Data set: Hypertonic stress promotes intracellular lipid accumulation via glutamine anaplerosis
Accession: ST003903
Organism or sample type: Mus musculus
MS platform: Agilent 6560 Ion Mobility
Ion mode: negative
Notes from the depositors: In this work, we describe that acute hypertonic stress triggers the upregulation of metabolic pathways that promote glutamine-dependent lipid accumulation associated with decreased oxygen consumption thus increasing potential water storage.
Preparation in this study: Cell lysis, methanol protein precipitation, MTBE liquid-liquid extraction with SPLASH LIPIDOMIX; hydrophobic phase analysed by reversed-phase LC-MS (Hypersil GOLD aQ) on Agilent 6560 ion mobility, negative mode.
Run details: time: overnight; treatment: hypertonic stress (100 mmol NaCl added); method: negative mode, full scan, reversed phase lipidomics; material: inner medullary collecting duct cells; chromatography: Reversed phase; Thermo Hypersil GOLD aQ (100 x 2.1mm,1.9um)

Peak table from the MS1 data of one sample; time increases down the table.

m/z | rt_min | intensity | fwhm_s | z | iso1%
523.2729 | 11.16 | 1.3e4 | 8 | - | -
607.3157 | 11.16 | 1.3e4 | 6 | - | -
549.3266 | 11.16 | 1.3e4 | 8 | - | -
639.3462 | 11.16 | 1.3e4 | 7 | - | -
157.0507 | 11.16 | 1.3e4 | 4 | - | -
559.2804 | 11.16 | 1.3e4 | 5 | - | -
637.3336 | 11.16 | 1.3e4 | 6 | - | -
551.2964 | 11.16 | 1.3e4 | 5 | - | -
589.3011 | 11.16 | 1.3e4 | 7 | - | -
403.1967 | 11.16 | 1.3e4 | 12 | - | -
781.6430 | 11.16 | 1.3e4 | 6 | - | -
617.3181 | 11.16 | 1.3e4 | 7 | - | -
533.2939 | 11.16 | 1.2e4 | 8 | - | -
655.3454 | 11.16 | 1.2e4 | 7 | - | -
614.3106 | 11.16 | 1.2e4 | 7 | - | -
641.3444 | 11.16 | 1.2e4 | 7 | - | -
599.3154 | 11.16 | 1.2e4 | 7 | - | -
663.3343 | 11.16 | 1.2e4 | 7 | - | -
517.2991 | 11.16 | 1.2e4 | 8 | - | -
561.3229 | 11.16 | 1.2e4 | 8 | - | -
493.2649 | 11.16 | 1.2e4 | 6 | - | -
649.6089 | 11.16 | 1.2e4 | 8 | - | -
569.3033 | 11.16 | 1.2e4 | 7 | - | -
830.4744 | 11.16 | 1.2e4 | 4 | - | -
761.3932 | 11.16 | 1.1e4 | 6 | - | -
661.5707 | 11.16 | 1.1e4 | 5 | - | -
477.2695 | 11.16 | 1.1e4 | 6 | - | -
749.3914 | 11.16 | 1.1e4 | 7 | - | -
701.3700 | 11.16 | 1.1e4 | 6 | - | -
739.6389 | 11.16 | 1.1e4 | 7 | - | -
777.6193 | 11.16 | 1.1e4 | 9 | - | -
679.3644 | 11.16 | 1.1e4 | 4 | - | -
721.3810 | 11.16 | 1.1e4 | 5 | - | -
664.3229 | 11.16 | 1.1e4 | 5 | - | -
471.2580 | 11.16 | 1.1e4 | 8 | - | -
589.3552 | 11.16 | 1.1e4 | 7 | - | -
201.0770 | 11.16 | 1.1e4 | 6 | - | -
783.6343 | 11.16 | 1.1e4 | 6 | - | -
533.2571 | 11.16 | 1.1e4 | 7 | - | -
339.2001 | 11.16 | 1.1e4 | 7 | - | -
573.3249 | 11.16 | 1.1e4 | 6 | - | -
717.3782 | 11.16 | 1.1e4 | 5 | - | -
671.3584 | 11.16 | 1.0e4 | 6 | - | -
487.2880 | 11.16 | 1.0e4 | 7 | - | -
411.3477 | 11.16 | 1.0e4 | 7 | - | -
315.1444 | 11.16 | 1.0e4 | 8 | - | -
593.3533 | 11.16 | 1.0e4 | 5 | - | -
593.3027 | 11.16 | 1.0e4 | 8 | - | -
612.3128 | 11.16 | 1.0e4 | 7 | - | -
736.6160 | 11.16 | 9.9e3 | 6 | - | -
751.3940 | 11.16 | 9.7e3 | 6 | - | -
567.4962 | 11.16 | 9.6e3 | 9 | - | -
355.2483 | 11.16 | 9.5e3 | 6 | - | -
511.3248 | 11.17 | 2.3e4 | 8 | - | -
758.5220 | 11.17 | 2.3e4 | 8 | 1 | 54
111.0451 | 11.17 | 2.0e4 | 9 | - | -
768.5561 | 11.17 | 2.0e4 | 7 | - | -
751.6309 | 11.17 | 2.0e4 | 11 | - | -
707.6032 | 11.17 | 1.9e4 | 10 | - | -
747.3844 | 11.17 | 1.7e4 | 9 | - | -
215.0923 | 11.17 | 1.7e4 | 12 | - | -
677.5700 | 11.17 | 1.6e4 | 11 | - | -
545.2842 | 11.17 | 1.5e4 | 9 | - | -
507.2787 | 11.17 | 1.5e4 | 9 | - | -
705.3494 | 11.17 | 1.4e4 | 8 | - | -
581.3110 | 11.17 | 1.4e4 | 9 | - | -
563.2322 | 11.17 | 1.4e4 | 4 | - | -
753.6085 | 11.17 | 1.4e4 | 6 | - | -
565.3035 | 11.17 | 1.4e4 | 7 | - | -
143.0711 | 11.17 | 1.4e4 | 4 | - | -
487.2509 | 11.17 | 1.3e4 | 7 | - | -
619.3183 | 11.17 | 1.3e4 | 5 | - | -
567.2915 | 11.17 | 1.3e4 | 5 | - | -
503.2850 | 11.17 | 1.3e4 | 9 | - | -
447.2230 | 11.17 | 1.3e4 | 9 | - | -
865.6967 | 11.17 | 1.3e4 | 8 | - | -
903.5538 | 11.17 | 1.3e4 | 5 | - | -
639.5549 | 11.17 | 1.3e4 | 10 | - | -
449.2382 | 11.17 | 1.3e4 | 8 | - | -
341.2323 | 11.17 | 1.3e4 | 11 | - | -
575.2910 | 11.17 | 1.2e4 | 8 | - | -
733.6214 | 11.17 | 1.2e4 | 7 | - | -
573.2807 | 11.17 | 1.2e4 | 7 | - | -
575.3462 | 11.17 | 1.2e4 | 7 | - | -
673.3578 | 11.17 | 1.2e4 | 6 | - | -
357.1905 | 11.17 | 1.2e4 | 10 | - | -
661.3476 | 11.17 | 1.2e4 | 5 | - | -
805.6541 | 11.17 | 1.2e4 | 7 | - | -
299.1492 | 11.17 | 1.2e4 | 8 | - | -
633.3233 | 11.17 | 1.2e4 | 4 | - | -
675.3458 | 11.17 | 1.2e4 | 8 | - | -
649.3282 | 11.17 | 1.2e4 | 5 | - | -
835.6832 | 11.17 | 1.2e4 | 9 | - | -
355.2851 | 11.17 | 1.2e4 | 11 | - | -
697.3793 | 11.17 | 1.2e4 | 5 | - | -
605.2981 | 11.17 | 1.2e4 | 8 | - | -
463.2505 | 11.17 | 1.2e4 | 6 | - | -
329.1602 | 11.17 | 1.1e4 | 12 | - | -
501.2687 | 11.17 | 1.1e4 | 8 | - | -
867.6947 | 11.17 | 1.1e4 | 6 | - | -
417.2118 | 11.17 | 1.1e4 | 8 | - | -
535.3132 | 11.17 | 1.1e4 | 8 | - | -
657.3482 | 11.17 | 1.1e4 | 8 | - | -
287.1158 | 11.17 | 1.1e4 | 11 | - | -
515.2828 | 11.17 | 1.1e4 | 6 | - | -
535.2694 | 11.17 | 1.1e4 | 6 | - | -
689.3532 | 11.17 | 1.1e4 | 7 | - | -
725.5901 | 11.17 | 1.1e4 | 8 | - | -
529.2523 | 11.17 | 1.1e4 | 5 | - | -
923.7230 | 11.17 | 1.1e4 | 4 | - | -
802.5585 | 11.17 | 1.0e4 | 4 | - | -
735.3862 | 11.17 | 1.0e4 | 7 | - | -
782.6208 | 11.17 | 9.9e3 | 4 | - | -
317.1596 | 11.17 | 9.8e3 | 9 | - | -
627.3371 | 11.17 | 9.7e3 | 6 | - | -
465.2335 | 11.17 | 9.7e3 | 4 | - | -
439.3777 | 11.17 | 9.7e3 | 9 | - | -
563.5039 | 11.17 | 9.6e3 | 7 | - | -
489.2298 | 11.17 | 9.5e3 | 6 | - | -
525.4144 | 11.17 | 9.1e3 | 9 | - | -
245.1029 | 11.19 | 2.6e4 | 11 | - | -
871.5467 | 11.19 | 2.3e4 | 8 | - | -
788.5326 | 11.19 | 2.2e4 | 9 | 1 | 74
637.5586 | 11.19 | 2.0e4 | 11 | - | -
145.0507 | 11.19 | 1.8e4 | 10 | - | -
665.5635 | 11.19 | 1.8e4 | 12 | - | -
649.5741 | 11.19 | 1.8e4 | 11 | - | -
691.5860 | 11.19 | 1.7e4 | 10 | - | -
810.5573 | 11.19 | 1.6e4 | 8 | - | -
823.6618 | 11.19 | 1.6e4 | 10 | - | -
807.6627 | 11.19 | 1.6e4 | 9 | 1 | 61
563.3076 | 11.19 | 1.6e4 | 7 | - | -
587.3156 | 11.19 | 1.5e4 | 6 | - | -
794.5383 | 11.19 | 1.5e4 | 4 | - | -
735.6453 | 11.19 | 1.4e4 | 5 | - | -
273.1339 | 11.19 | 1.4e4 | 12 | - | -
677.6042 | 11.19 | 1.4e4 | 8 | - | -
779.6462 | 11.19 | 1.4e4 | 9 | - | -
387.2015 | 11.19 | 1.4e4 | 17 | - | -
659.3468 | 11.19 | 1.4e4 | 6 | - | -
199.0064 | 11.19 | 1.4e4 | 9 | - | -
647.3350 | 11.19 | 1.3e4 | 7 | - | -
373.1861 | 11.19 | 1.3e4 | 13 | - | -
521.2576 | 11.19 | 1.3e4 | 7 | - | -
615.3142 | 11.19 | 1.3e4 | 7 | - | -
517.2626 | 11.19 | 1.3e4 | 10 | - | -
549.2826 | 11.19 | 1.2e4 | 6 | - | -
475.2561 | 11.19 | 1.2e4 | 9 | - | -
645.3240 | 11.19 | 1.2e4 | 7 | - | -
327.2172 | 11.19 | 1.2e4 | 9 | - | -
511.2611 | 11.19 | 1.2e4 | 7 | - | -
527.2760 | 11.19 | 1.2e4 | 6 | - | -
731.3849 | 11.19 | 1.2e4 | 7 | - | -
503.2443 | 11.19 | 1.2e4 | 8 | - | -
581.5445 | 11.19 | 1.2e4 | 8 | - | -
547.2663 | 11.19 | 1.2e4 | 8 | - | -
667.5404 | 11.19 | 1.2e4 | 7 | - | -
565.4830 | 11.19 | 1.2e4 | 6 | - | -
837.6766 | 11.19 | 1.1e4 | 4 | - | -
607.3672 | 11.19 | 1.1e4 | 6 | - | -
609.3285 | 11.19 | 1.1e4 | 7 | - | -
631.3223 | 11.19 | 1.1e4 | 6 | - | -
327.2535 | 11.19 | 1.1e4 | 11 | - | -
643.3383 | 11.19 | 1.1e4 | 8 | - | -
789.4228 | 11.19 | 1.1e4 | 5 | - | -
579.2915 | 11.19 | 1.1e4 | 6 | - | -
766.6279 | 11.19 | 1.1e4 | 8 | - | -
699.3676 | 11.19 | 1.1e4 | 4 | - | -
695.3692 | 11.19 | 1.1e4 | 5 | - | -
610.3051 | 11.19 | 1.1e4 | 8 | - | -
433.2431 | 11.19 | 1.1e4 | 8 | - | -
509.4553 | 11.19 | 1.1e4 | 9 | - | -
909.7162 | 11.19 | 1.1e4 | 7 | - | -
341.1842 | 11.19 | 1.0e4 | 7 | - | -
571.2884 | 11.19 | 1.0e4 | 7 | - | -
389.1810 | 11.19 | 1.0e4 | 8 | - | -
777.4024 | 11.19 | 1.0e4 | 5 | - | -
445.2074 | 11.19 | 1.0e4 | 8 | - | -
622.5487 | 11.19 | 1.0e4 | 8 | - | -
863.6972 | 11.19 | 1.0e4 | 5 | - | -
933.5392 | 11.19 | 1.0e4 | 7 | - | -
535.5085 | 11.19 | 9.9e3 | 9 | - | -
299.2222 | 11.19 | 9.3e3 | 9 | - | -
549.3549 | 11.19 | 9.0e3 | 5 | - | -
766.5320 | 11.21 | 2.5e4 | 9 | - | -
609.5452 | 11.21 | 2.4e4 | 9 | - | -
749.6284 | 11.21 | 2.2e4 | 10 | - | -
144.9918 | 11.21 | 2.2e4 | 111 | - | -
786.5314 | 11.21 | 2.1e4 | 8 | - | -
841.5174 | 11.21 | 2.0e4 | 14 | - | -
737.6171 | 11.21 | 1.9e4 | 4 | - | -
459.2283 | 11.21 | 1.8e4 | 13 | - | -
495.4410 | 11.21 | 1.8e4 | 12 | - | -
679.6184 | 11.21 | 1.7e4 | 11 | - | -
809.5438 | 11.21 | 1.7e4 | 10 | - | -
415.2324 | 11.21 | 1.4e4 | 11 | - | -
345.1556 | 11.21 | 1.3e4 | 12 | - | -
461.2372 | 11.21 | 1.3e4 | 10 | - | -
273.0979 | 11.21 | 1.3e4 | 12 | - | -
623.5238 | 11.21 | 1.3e4 | 6 | - | -
723.6433 | 11.21 | 1.3e4 | 9 | - | -
313.2378 | 11.21 | 1.2e4 | 12 | - | -
791.6546 | 11.21 | 1.2e4 | 8 | - | -
519.2791 | 11.21 | 1.2e4 | 9 | - | -
429.2109 | 11.21 | 1.1e4 | 8 | - | -
763.6272 | 11.21 | 1.1e4 | 6 | - | -
459.2542 | 11.21 | 1.1e4 | 11 | - | -
271.1909 | 11.21 | 1.1e4 | 53 | - | -
567.4606 | 11.21 | 1.1e4 | 10 | - | -
713.3770 | 11.21 | 1.0e4 | 6 | - | -
840.6515 | 11.21 | 1.0e4 | 6 | - | -
721.6222 | 11.22 | 2.3e4 | 9 | - | -
605.5503 | 11.22 | 1.7e4 | 11 | - | -
176.9982 | 11.22 | 1.4e4 | 118 | - | -
566.5212 | 11.22 | 9.0e3 | 9 | - | -
734.4824 | 11.24 | 2.3e4 | 14 | 1 | 46
918.5462 | 11.24 | 1.6e4 | 10 | 1 | 72
129.0189 | 11.26 | 1.6e4 | 6 | - | -
571.0284 | 11.27 | 9.5e3 | 25 | - | -
664.4194 | 11.29 | 9.0e3 | 7 | - | -
343.0053 | 11.29 | 8.9e3 | 18 | - | -
775.0472 | 11.29 | 8.5e3 | 4 | - | -
236.9972 | 11.31 | 1.2e4 | 64 | - | -
643.0339 | 11.31 | 1.1e4 | 67 | - | -
399.0091 | 11.31 | 1.1e4 | 5 | - | -
897.0573 | 11.31 | 8.0e3 | 41 | - | -
699.0398 | 11.32 | 9.9e3 | 65 | - | -
511.0228 | 11.32 | 9.2e3 | 7 | - | -
759.0458 | 11.32 | 9.0e3 | 17 | - | -
685.5290 | 11.34 | 1.9e4 | 8 | 1 | 39
786.5197 | 11.34 | 1.6e4 | 21 | - | -
465.0173 | 11.34 | 1.2e4 | 65 | - | -
473.0149 | 11.34 | 1.1e4 | 62 | - | -
337.0066 | 11.34 | 1.0e4 | 7 | - | -
517.0209 | 11.34 | 9.6e3 | 66 | - | -
813.5364 | 11.36 | 1.9e4 | 10 | 1 | 51
194.9897 | 11.36 | 1.4e4 | 46 | - | -
242.9900 | 11.36 | 1.3e4 | 39 | - | -
501.0215 | 11.36 | 1.1e4 | 62 | - | -
1475.0734 | 11.36 | 1.0e4 | 15 | 1 | 76
295.0020 | 11.36 | 8.6e3 | 10 | - | -
660.4604 | 11.37 | 1.7e4 | 19 | - | -
286.9991 | 11.37 | 1.3e4 | 26 | - | -
399.0113 | 11.37 | 1.2e4 | 59 | - | -
230.9877 | 11.37 | 1.2e4 | 49 | - | -
379.0088 | 11.37 | 1.1e4 | 64 | - | -
247.0003 | 11.37 | 1.1e4 | 65 | - | -
419.0126 | 11.37 | 1.1e4 | 64 | - | -
429.0151 | 11.37 | 1.0e4 | 63 | - | -
439.0141 | 11.37 | 1.0e4 | 63 | - | -
305.0051 | 11.37 | 1.0e4 | 12 | - | -
274.9987 | 11.37 | 1.0e4 | 31 | - | -
573.0290 | 11.37 | 9.8e3 | 65 | - | -
447.0194 | 11.37 | 9.7e3 | 12 | - | -
719.0411 | 11.37 | 9.5e3 | 69 | - | -
231.0040 | 11.37 | 9.5e3 | 47 | - | -
359.0060 | 11.37 | 9.4e3 | 10 | - | -
263.0046 | 11.37 | 9.1e3 | 14 | - | -
273.0149 | 11.37 | 8.9e3 | 23 | - | -
1449.0671 | 11.37 | 8.4e3 | 13 | 1 | 83
269.0011 | 11.39 | 1.5e4 | 55 | - | -
351.0069 | 11.39 | 1.5e4 | 65 | - | -
259.0011 | 11.39 | 1.3e4 | 52 | - | -
301.0046 | 11.39 | 1.2e4 | 59 | - | -
276.9932 | 11.39 | 1.2e4 | 12 | - | -
289.0074 | 11.39 | 1.2e4 | 49 | - | -
435.0146 | 11.39 | 1.1e4 | 13 | - | -
473.0187 | 11.39 | 1.1e4 | 14 | - | -
427.0152 | 11.39 | 1.1e4 | 62 | - | -
371.0102 | 11.39 | 1.1e4 | 60 | - | -
411.0125 | 11.39 | 1.0e4 | 62 | - | -
387.0126 | 11.39 | 1.0e4 | 65 | - | -
747.0449 | 11.39 | 1.0e4 | 24 | - | -
345.0079 | 11.39 | 9.7e3 | 62 | - | -
264.9910 | 11.39 | 9.6e3 | 16 | - | -
241.0065 | 11.39 | 9.6e3 | 10 | - | -
209.0032 | 11.39 | 8.8e3 | 25 | - | -
252.9910 | 11.39 | 7.9e3 | 15 | - | -
319.0026 | 11.41 | 1.4e4 | 65 | - | -
423.0116 | 11.41 | 1.3e4 | 65 | - | -
629.0320 | 11.41 | 1.2e4 | 66 | - | -
226.9969 | 11.41 | 1.2e4 | 49 | - | -
531.0214 | 11.41 | 1.2e4 | 65 | - | -
395.0110 | 11.41 | 1.1e4 | 64 | - | -
481.0165 | 11.41 | 1.1e4 | 66 | - | -
601.0304 | 11.41 | 1.1e4 | 67 | - | -
591.0306 | 11.41 | 1.1e4 | 53 | - | -
563.0250 | 11.41 | 1.1e4 | 66 | - | -
609.0312 | 11.41 | 1.1e4 | 66 | - | -
671.0373 | 11.41 | 1.1e4 | 66 | - | -
441.0132 | 11.41 | 1.0e4 | 50 | - | -
493.0202 | 11.41 | 1.0e4 | 65 | - | -
639.0351 | 11.41 | 1.0e4 | 66 | - | -
257.0033 | 11.41 | 9.8e3 | 48 | - | -
347.0064 | 11.41 | 9.3e3 | 44 | - | -
681.0381 | 11.41 | 9.1e3 | 66 | - | -
272.9968 | 11.41 | 9.0e3 | 23 | - | -
823.0488 | 11.41 | 8.9e3 | 67 | - | -
889.0561 | 11.41 | 8.3e3 | 66 | - | -
307.0036 | 11.42 | 1.3e4 | 64 | - | -
417.0121 | 11.42 | 1.1e4 | 65 | - | -
361.0085 | 11.42 | 1.1e4 | 49 | - | -
513.0217 | 11.42 | 1.1e4 | 66 | - | -
479.0200 | 11.42 | 1.0e4 | 65 | - | -
779.0464 | 11.42 | 1.0e4 | 61 | - | -
337.0007 | 11.42 | 1.0e4 | 9 | - | -
603.0311 | 11.42 | 9.9e3 | 62 | - | -
461.0176 | 11.42 | 9.4e3 | 63 | - | -
761.0446 | 11.42 | 9.1e3 | 68 | - | -
765.5115 | 11.42 | 8.5e3 | 17 | - | -
220.9852 | 11.42 | 8.3e3 | 38 | - | -
280.9986 | 11.44 | 1.4e4 | 65 | - | -
405.0144 | 11.44 | 1.3e4 | 60 | - | -
757.5030 | 11.44 | 1.2e4 | 9 | - | -
451.0156 | 11.44 | 1.2e4 | 64 | - | -
299.0002 | 11.44 | 1.2e4 | 17 | - | -
806.5059 | 11.44 | 1.1e4 | 20 | - | -
353.0082 | 11.44 | 1.1e4 | 16 | - | -
475.0185 | 11.44 | 1.1e4 | 65 | - | -
619.0315 | 11.44 | 1.1e4 | 66 | - | -
535.0230 | 11.44 | 1.0e4 | 65 | - | -
491.0192 | 11.44 | 1.0e4 | 64 | - | -
385.0105 | 11.44 | 1.0e4 | 24 | - | -
393.0097 | 11.44 | 1.0e4 | 61 | - | -
489.0193 | 11.44 | 9.6e3 | 66 | - | -
857.0531 | 11.44 | 8.7e3 | 66 | - | -
1452.0320 | 11.44 | 8.5e3 | 5 | 1 | 102
335.0079 | 11.44 | 8.4e3 | 7 | - | -
219.0044 | 11.44 | 7.9e3 | 13 | - | -
688.4892 | 11.45 | 2.3e4 | 11 | 1 | 37
540.4641 | 11.45 | 2.3e4 | 8 | 1 | 39
816.5021 | 11.45 | 2.0e4 | 11 | 1 | 51
804.5211 | 11.45 | 1.5e4 | 13 | 1 | 59
363.0084 | 11.45 | 1.2e4 | 64 | - | -
333.0093 | 11.45 | 1.2e4 | 21 | - | -
453.0147 | 11.45 | 1.0e4 | 65 | - | -
725.0408 | 11.45 | 1.0e4 | 66 | - | -
663.0341 | 11.45 | 9.7e3 | 65 | - | -
709.0391 | 11.45 | 9.6e3 | 66 | - | -
809.0489 | 11.45 | 9.3e3 | 63 | - | -
901.0560 | 11.45 | 8.0e3 | 64 | - | -
1562.0399 | 11.45 | 7.7e3 | 4 | - | -
1478.0454 | 11.47 | 1.3e4 | 13 | 1 | 101
313.0062 | 11.47 | 1.2e4 | 66 | - | -
611.0314 | 11.47 | 1.1e4 | 67 | - | -
335.0041 | 11.47 | 1.1e4 | 38 | - | -
675.0364 | 11.47 | 1.1e4 | 66 | - | -
485.0173 | 11.47 | 1.0e4 | 67 | - | -
549.0237 | 11.47 | 1.0e4 | 66 | - | -
859.0524 | 11.47 | 9.8e3 | 26 | - | -
753.0439 | 11.47 | 9.6e3 | 67 | - | -
696.5432 | 11.47 | 9.0e3 | 5 | - | -
885.0561 | 11.47 | 8.3e3 | 16 | - | -
925.5060 | 11.49 | 1.4e4 | 8 | - | -
587.0281 | 11.49 | 1.1e4 | 66 | - | -
557.0273 | 11.49 | 1.0e4 | 65 | - | -
739.0429 | 11.49 | 9.7e3 | 62 | - | -
733.5050 | 11.49 | 8.8e3 | 18 | - | -
279.0032 | 11.49 | 8.4e3 | 17 | - | -
547.5094 | 11.49 | 8.2e3 | 23 | - | -
1587.0493 | 11.50 | 1.5e4 | 9 | 1 | 91
577.0275 | 11.50 | 1.1e4 | 37 | - | -
731.0413 | 11.50 | 9.4e3 | 65 | - | -
180.9907 | 11.50 | 7.9e3 | 37 | - | -
579.0275 | 11.52 | 1.2e4 | 63 | - | -
469.0193 | 11.52 | 1.2e4 | 64 | - | -
711.0395 | 11.52 | 1.1e4 | 66 | - | -
1504.0586 | 11.54 | 1.6e4 | 19 | 1 | 89
583.0291 | 11.54 | 1.1e4 | 67 | - | -
791.5207 | 11.54 | 1.1e4 | 28 | - | -
845.0515 | 11.54 | 8.7e3 | 67 | - | -
869.0533 | 11.54 | 8.5e3 | 69 | - | -
861.0547 | 11.54 | 8.3e3 | 55 | - | -
862.5611 | 11.54 | 8.1e3 | 11 | - | -
1613.0633 | 11.55 | 2.0e4 | 10 | 1 | 90
664.4191 | 11.55 | 1.6e4 | 9 | - | -
337.0048 | 11.55 | 1.1e4 | 35 | - | -
529.0240 | 11.55 | 1.1e4 | 66 | - | -
264.9955 | 11.55 | 1.0e4 | 6 | - | -
377.0115 | 11.55 | 8.8e3 | 7 | - | -
241.0085 | 11.55 | 8.5e3 | 11 | - | -
911.5535 | 11.57 | 1.1e4 | 26 | - | -
403.0121 | 11.57 | 1.1e4 | 57 | - | -
317.0037 | 11.57 | 1.1e4 | 61 | - | -
607.0311 | 11.57 | 1.0e4 | 66 | - | -
435.0131 | 11.57 | 1.0e4 | 51 | - | -
733.0419 | 11.57 | 9.7e3 | 67 | - | -
853.0525 | 11.57 | 8.6e3 | 58 | - | -
881.0554 | 11.57 | 8.4e3 | 63 | - | -
867.0542 | 11.57 | 8.1e3 | 67 | - | -
951.5211 | 11.59 | 2.3e4 | 11 | 1 | 53
809.5401 | 11.59 | 1.9e4 | 8 | - | -
694.4312 | 11.59 | 1.3e4 | 8 | - | -
437.0176 | 11.59 | 1.2e4 | 65 | - | -
359.0017 | 11.59 | 1.1e4 | 19 | - | -
621.0336 | 11.59 | 1.0e4 | 66 | - | -
693.0378 | 11.59 | 1.0e4 | 66 | - | -
407.0106 | 11.59 | 1.0e4 | 65 | - | -
615.0318 | 11.59 | 1.0e4 | 65 | - | -
651.0347 | 11.59 | 1.0e4 | 65 | - | -
